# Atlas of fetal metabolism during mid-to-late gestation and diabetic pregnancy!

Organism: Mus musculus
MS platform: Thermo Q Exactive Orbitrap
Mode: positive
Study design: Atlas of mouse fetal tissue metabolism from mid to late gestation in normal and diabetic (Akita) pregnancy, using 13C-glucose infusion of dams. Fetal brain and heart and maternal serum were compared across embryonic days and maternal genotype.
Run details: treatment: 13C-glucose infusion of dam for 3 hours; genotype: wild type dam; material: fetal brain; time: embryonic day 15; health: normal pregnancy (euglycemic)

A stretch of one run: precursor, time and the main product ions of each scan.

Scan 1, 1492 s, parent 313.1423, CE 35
mass	I(rel)
91.055	100
91.079	2
149.023	44
176.108	5
193.133	9
221.129	3

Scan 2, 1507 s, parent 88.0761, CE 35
mass	I(rel)
50.824	15
51.138	16
60.258	15
65.597	15
72.081	100
77.609	20

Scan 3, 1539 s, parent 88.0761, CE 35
mass	I(rel)
53.275	13
58.083	14
68.385	14
72.081	100
74.365	16

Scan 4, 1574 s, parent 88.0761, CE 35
mass	I(rel)
57.203	15
72.081	100
